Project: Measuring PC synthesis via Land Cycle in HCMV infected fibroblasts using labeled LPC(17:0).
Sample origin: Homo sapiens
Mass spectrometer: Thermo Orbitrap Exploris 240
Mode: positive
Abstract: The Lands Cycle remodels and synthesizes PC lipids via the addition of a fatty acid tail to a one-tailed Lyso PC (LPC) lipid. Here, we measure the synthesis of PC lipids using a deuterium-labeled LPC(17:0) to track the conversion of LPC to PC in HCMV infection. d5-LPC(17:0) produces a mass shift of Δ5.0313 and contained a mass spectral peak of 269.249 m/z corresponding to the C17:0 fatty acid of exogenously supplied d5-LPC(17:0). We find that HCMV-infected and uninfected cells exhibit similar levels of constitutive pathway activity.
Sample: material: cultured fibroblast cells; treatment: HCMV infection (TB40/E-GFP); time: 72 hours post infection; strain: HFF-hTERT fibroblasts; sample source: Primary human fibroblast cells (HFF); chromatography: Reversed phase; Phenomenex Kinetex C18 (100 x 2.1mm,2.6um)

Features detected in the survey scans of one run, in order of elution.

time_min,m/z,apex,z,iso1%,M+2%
8.87,1295.1441,1.8e5,-,-,-
8.87,906.6537,1.5e5,-,-,-
8.87,794.6032,1.5e5,1,69,-
8.87,934.6864,1.4e5,-,-,-
8.87,922.6584,1.2e5,-,-,-
8.87,756.7071,1.2e5,-,-,-
8.87,810.6365,1.0e5,-,-,-
8.87,732.4993,7.9e4,-,-,-
8.87,853.6514,7.5e4,-,-,-
8.88,327.2892,7.8e5,1,24,-
8.88,674.6242,7.3e5,1,57,-
8.88,696.6057,4.8e5,1,46,-
8.88,612.6075,4.2e5,1,44,-
8.88,624.5582,3.7e5,1,41,-
8.88,619.6028,3.6e5,-,-,-
8.88,839.6863,3.5e5,-,-,-
8.88,584.5660,3.4e5,1,32,-
8.88,686.5841,3.3e5,1,61,-
8.88,664.5872,2.7e5,-,-,-
8.88,874.7095,2.5e5,1,38,-
8.88,692.6659,2.5e5,-,-,-
8.88,764.5580,2.3e5,-,-,-
8.88,703.6966,2.2e5,-,-,-
8.88,774.7484,2.1e5,-,-,-
8.88,852.7269,1.8e5,-,-,-
8.88,707.7019,1.7e5,-,-,-
8.88,944.6698,1.6e5,-,-,-
8.88,673.6293,1.6e5,-,-,-
8.88,663.5329,1.6e5,-,-,-
8.88,766.6549,1.6e5,1,48,-
8.88,695.6103,1.3e5,-,-,-
8.88,761.7291,1.3e5,-,-,-
8.88,922.6867,8.4e4,-,-,-
8.88,1244.0600,8.2e4,-,-,-
8.88,602.4475,6.8e4,-,-,-
8.89,775.7444,9.4e5,1,59,13
8.89,735.7332,5.9e5,1,55,-
8.89,702.5426,4.8e5,1,43,-
8.89,830.6632,3.9e5,-,-,-
8.89,742.6713,3.6e5,1,38,-
8.89,652.5871,3.1e5,1,64,-
8.89,835.6940,3.1e5,-,-,-
8.89,1267.1484,3.1e5,1,109,46
8.89,788.6519,3.0e5,-,-,-
8.89,658.5778,2.5e5,1,44,-
8.89,857.6811,2.5e5,-,-,-
8.89,597.5449,1.8e5,-,-,-
8.89,882.6544,1.8e5,1,55,-
8.89,1245.0636,1.4e5,-,-,-
8.89,658.5460,1.3e5,-,-,-
8.89,736.6810,1.3e5,-,-,-
8.89,692.6347,1.3e5,-,-,-
8.89,738.5979,1.2e5,-,-,-
8.89,814.6679,1.1e5,-,-,-
8.89,737.6842,1.1e5,-,-,-
8.89,558.4211,8.6e4,-,-,-
8.91,534.5244,4.9e5,1,43,-
8.91,1216.0644,3.4e5,1,84,-
8.91,856.6779,2.6e5,-,-,-
8.91,687.5141,2.3e5,-,-,-
8.91,657.5426,1.7e5,-,-,-
8.91,677.4853,1.2e5,-,-,-
8.91,873.7092,9.5e4,-,-,-
8.91,286.3014,8.0e4,-,-,-
8.91,850.7480,8.0e4,-,-,-
8.92,684.6494,6.4e5,1,55,-
8.92,656.6185,6.1e5,1,35,-
8.92,635.5008,6.0e5,1,48,-
8.92,341.3049,5.2e5,1,23,-
8.92,313.2736,3.2e5,-,-,-
8.92,660.6141,2.2e5,1,52,-
8.92,641.5820,1.8e5,-,-,-
8.92,679.4303,1.2e5,-,-,-
8.92,635.5757,1.1e5,-,-,-
8.92,617.5504,1.0e5,-,-,-
8.92,628.5871,9.8e4,-,-,-
8.92,1009.8032,9.8e4,-,-,-
8.92,716.5586,8.3e4,-,-,-
8.94,676.6597,1.1e5,-,-,-
8.94,699.2548,7.9e4,-,-,-
8.95,579.5821,3.0e5,-,-,-
8.95,861.7093,2.4e5,-,-,-
8.96,956.6704,1.6e5,1,62,-
8.96,784.6654,1.3e5,1,46,-
8.96,660.5925,1.1e5,-,-,-
8.96,748.5268,8.4e4,-,-,-
8.96,898.6855,8.3e4,-,-,-
8.98,603.5322,4.9e5,1,41,-
8.98,563.5397,4.1e5,1,43,-
8.98,606.6181,4.1e5,1,38,-
8.98,581.5502,3.7e5,1,33,-
8.98,828.7278,3.6e5,1,49,-
8.98,850.7096,3.2e5,1,53,-
8.98,728.5582,1.5e5,1,36,-
8.98,762.5425,1.5e5,-,-,-
8.98,682.6703,1.5e5,1,54,-
8.99,664.5872,4.1e5,1,41,-
8.99,669.5427,3.6e5,1,44,-
8.99,646.6107,3.1e5,1,42,-
8.99,748.6806,2.1e5,1,55,-
8.99,668.6550,2.1e5,1,39,-
8.99,744.7071,2.1e5,1,59,-
8.99,339.2893,1.8e5,-,-,-
8.99,645.6185,1.7e5,-,-,-
8.99,725.7491,1.4e5,-,-,-
8.99,650.5740,1.4e5,-,-,-
8.99,682.6340,1.1e5,-,-,-
8.99,776.5579,9.4e4,-,-,-
8.99,729.7124,8.9e4,-,-,-
8.99,876.7637,8.6e4,-,-,-
8.99,598.5768,8.2e4,-,-,-
8.99,777.5463,7.8e4,-,-,-
8.99,768.6872,7.4e4,-,-,-
9.00,724.6810,7.1e5,1,52,11
9.00,665.5690,2.5e5,1,38,-
9.00,674.6441,2.3e5,1,41,-
9.00,656.6339,2.3e5,1,47,-
9.00,826.6679,1.6e5,-,-,-
9.00,696.6258,1.4e5,1,49,-
9.00,739.5461,1.3e5,-,-,-
9.00,710.6653,1.3e5,1,50,-
9.00,661.5167,1.1e5,1,45,-
9.00,536.5400,9.4e4,-,-,-
9.02,605.5502,7.9e5,1,43,8
9.02,740.6759,5.0e5,1,56,15
9.02,932.6699,2.3e5,1,57,-
9.02,724.5269,1.8e5,-,-,-
9.02,691.5268,1.6e5,1,40,-
9.02,839.6975,1.5e5,-,-,-
9.02,838.6290,9.8e4,-,-,-
9.02,954.6522,9.4e4,-,-,-
9.03,632.6338,7.9e5,1,42,-
9.03,817.7157,6.7e5,1,62,18
9.03,509.4564,4.1e5,1,31,-
9.03,752.5580,2.2e5,1,45,-
9.03,752.6756,1.6e5,1,57,-
9.03,733.7540,1.2e5,-,-,-
9.03,654.6156,1.0e5,-,-,-
9.03,690.6026,9.6e4,-,-,-
9.03,894.6933,7.8e4,1,79,-
9.05,772.2730,6.4e5,1,68,41
9.05,672.6261,4.5e5,1,37,-
9.05,751.7647,2.3e5,1,58,-
9.05,792.6705,2.1e5,1,59,-
9.05,827.6719,1.2e5,-,-,-
9.05,668.5822,1.2e5,1,50,-
9.05,803.6717,1.1e5,-,-,-
9.05,685.4351,7.9e4,-,-,-
9.06,737.7490,8.0e5,1,54,13
9.06,862.7103,4.7e5,1,59,15
9.06,840.7274,3.8e5,1,62,-
9.06,763.7447,2.5e5,1,52,-
9.06,662.6254,1.9e5,1,55,-
9.06,723.7334,1.6e5,-,-,-
9.06,840.7007,1.1e5,-,-,-
9.06,776.6528,8.6e4,-,-,-
9.07,920.6705,1.2e5,-,-,-
9.07,607.5660,1.1e5,1,48,-
9.07,902.7194,9.2e4,1,71,-
9.07,647.5594,8.6e4,-,-,-
9.07,708.6283,8.1e4,-,-,-
9.07,787.6398,7.7e4,-,-,-
9.09,740.5588,1.6e5,1,52,-
9.09,958.6857,1.0e5,1,72,-
9.09,726.5431,8.9e4,-,-,-
9.10,670.6706,6.0e5,1,40,-
9.10,313.2736,3.4e5,-,-,-
9.10,851.6965,3.1e5,1,50,-
9.10,716.5585,2.6e5,1,39,-
9.10,896.6700,1.9e5,1,50,-
9.10,702.5429,1.8e5,-,-,-
9.10,789.7601,1.5e5,-,-,-
9.10,607.5063,9.8e4,-,-,-
9.10,595.5463,9.1e4,-,-,-
9.11,684.6265,8.2e5,1,46,12
9.11,763.7643,3.6e5,1,61,-
9.11,678.6028,1.5e5,1,53,-
9.11,327.2892,1.2e5,-,-,-
9.11,656.6550,1.2e5,-,-,-
9.11,688.6402,1.1e5,-,-,-
9.11,710.6222,7.5e4,-,-,-
9.13,628.5873,4.2e5,1,47,-
9.13,633.5427,4.0e5,1,44,-
9.13,712.6810,2.9e5,1,46,-
9.13,666.6030,2.0e5,1,49,-
9.13,912.7051,1.2e5,1,67,-
9.13,855.7300,1.1e5,-,-,-
9.13,750.6965,1.1e5,1,51,-
9.13,683.5583,1.0e5,-,-,-
9.13,813.6571,7.7e4,-,-,-
9.14,593.5502,3.7e5,1,47,-
9.14,802.6677,2.2e5,-,-,-
9.14,671.5583,1.4e5,1,48,-
9.14,849.7099,1.1e5,-,-,-
9.14,758.7227,9.7e4,1,52,-
9.15,649.5917,2.6e5,1,44,-
9.15,845.6813,1.3e5,-,-,-
9.15,548.5400,8.3e4,-,-,-
9.17,762.5425,1.1e5,-,-,-
9.17,970.6868,1.0e5,-,-,-
